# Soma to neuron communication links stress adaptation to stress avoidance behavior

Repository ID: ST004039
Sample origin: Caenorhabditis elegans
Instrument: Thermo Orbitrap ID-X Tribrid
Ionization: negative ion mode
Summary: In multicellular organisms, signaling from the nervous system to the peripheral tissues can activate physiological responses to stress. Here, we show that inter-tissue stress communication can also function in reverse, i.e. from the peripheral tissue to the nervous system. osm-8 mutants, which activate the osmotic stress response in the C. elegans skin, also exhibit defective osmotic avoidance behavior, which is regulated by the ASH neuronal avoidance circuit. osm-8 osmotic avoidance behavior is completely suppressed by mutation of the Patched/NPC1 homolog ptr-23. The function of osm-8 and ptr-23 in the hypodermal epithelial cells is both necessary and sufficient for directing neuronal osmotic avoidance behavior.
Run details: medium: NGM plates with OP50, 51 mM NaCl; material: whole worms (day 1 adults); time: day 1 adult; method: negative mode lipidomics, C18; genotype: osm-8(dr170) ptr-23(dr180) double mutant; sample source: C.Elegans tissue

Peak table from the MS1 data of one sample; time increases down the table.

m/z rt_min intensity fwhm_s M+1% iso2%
353.1965 12.05 7.2e4 436 - -
796.5487 12.05 5.0e4 15 - -
778.5384 12.07 1.2e5 9 53 -
962.6090 12.07 7.7e4 15 50 -
603.4479 12.07 7.6e4 6 - -
822.5259 12.10 1.9e5 12 56 -
361.2228 12.10 1.4e5 536 - -
311.2591 12.10 8.9e4 32 - -
591.3021 12.10 6.0e4 119 - -
453.3581 12.10 5.4e4 27 - -
409.2956 12.10 5.3e4 15 - -
577.3228 12.10 5.2e4 59 - -
589.2864 12.10 5.1e4 32 - -
563.3069 12.10 5.0e4 26 - -
309.2798 12.10 4.9e4 23 - -
281.1757 12.10 4.8e4 99 - -
455.3011 12.10 4.6e4 27 - -
698.5079 12.12 1.1e5 9 - -
531.2444 12.12 6.4e4 280 - -
784.5103 12.12 5.7e4 9 - -
517.2286 12.12 5.0e4 95 - -
543.2806 12.12 4.8e4 27 - -
469.2440 12.12 4.8e4 47 - -
764.5227 12.15 2.7e5 9 - -
303.1811 12.15 1.4e5 725 - -
585.4846 12.15 8.5e4 6 - -
339.2173 12.17 4.5e4 88 - -
854.5905 12.20 3.4e5 9 49 -
772.5491 12.20 6.9e4 23 - -
790.5382 12.20 5.7e4 6 - -
605.3176 12.22 5.2e4 30 - -
886.5777 12.25 1.1e5 6 - -
365.2672 12.25 7.2e4 70 - -
739.5279 12.25 5.0e4 6 - -
253.1807 12.25 4.5e4 56 - -
820.5492 12.25 4.4e4 8 - -
700.3727 12.27 1.3e5 8 44 -
796.5107 12.27 7.8e4 8 - -
792.5539 12.27 6.2e4 8 - -
748.5277 12.30 8.2e4 8 47 -
893.6087 12.30 6.4e4 6 - -
1486.0855 12.32 1.4e5 11 114 56
751.5276 12.32 1.0e5 9 - -
784.5488 12.35 4.3e5 9 54 -
758.5336 12.35 1.7e5 17 63 -
788.5439 12.38 1.8e5 11 69 -
816.5751 12.38 1.7e5 12 62 -
761.5326 12.38 6.8e4 15 72 -
814.5594 12.38 6.2e4 17 - -
830.6317 12.40 7.9e4 9 - -
815.6188 12.40 7.8e4 6 - -
850.5590 12.40 7.7e4 8 - -
912.5934 12.43 3.4e5 17 51 19
657.5307 12.43 9.5e4 8 - -
787.5486 12.43 8.5e4 6 - -
833.5658 12.43 7.9e4 23 60 -
416.0216 12.43 4.6e4 32 - -
257.2396 12.43 4.5e4 37 - -
295.1549 12.45 5.0e4 38 - -
806.5468 12.45 4.4e4 12 - -
894.6217 12.48 2.2e5 9 74 -
794.5694 12.48 1.3e5 9 53 -
311.1499 12.48 1.1e5 388 - -
443.4103 12.48 9.9e4 9 - -
676.4914 12.48 7.9e4 8 - -
314.0774 12.48 6.1e4 6 - -
439.2698 12.48 4.5e4 12 - -
313.0783 12.50 3.1e5 9 - -
760.5269 12.50 9.8e4 6 - -
297.0470 12.50 9.5e4 8 - -
834.5259 12.50 7.7e4 6 - -
810.5613 12.50 5.8e4 14 - -
806.5694 12.50 5.7e4 8 - -
415.1605 12.50 4.9e4 35 - -
461.2389 12.53 2.4e5 650 - -
723.5201 12.53 1.8e5 9 50 -
826.5592 12.53 1.6e5 9 55 -
501.3066 12.53 8.9e4 326 - -
577.2863 12.53 4.5e4 70 - -
399.3111 12.53 4.4e4 8 - -
842.5900 12.55 2.9e5 12 51 -
701.5120 12.55 1.3e5 11 - -
475.2908 12.55 8.8e4 285 - -
644.5468 12.55 6.7e4 6 - -
388.2054 12.55 6.2e4 136 - -
471.3325 12.55 5.4e4 78 - -
443.3011 12.55 5.4e4 201 - -
453.3582 12.55 5.3e4 64 - -
367.1760 12.55 5.1e4 21 - -
533.3330 12.55 4.9e4 38 - -
551.2707 12.55 4.8e4 49 - -
409.2957 12.55 4.8e4 15 - -
381.3007 12.55 4.8e4 35 - -
383.3163 12.55 4.6e4 107 - -
297.0977 12.55 4.6e4 14 - -
443.2472 12.58 4.3e5 12 22 -
863.5648 12.58 1.6e5 11 40 -
529.2651 12.58 7.4e4 93 - -
559.2757 12.58 5.6e4 102 - -
321.1917 12.58 5.1e4 66 - -
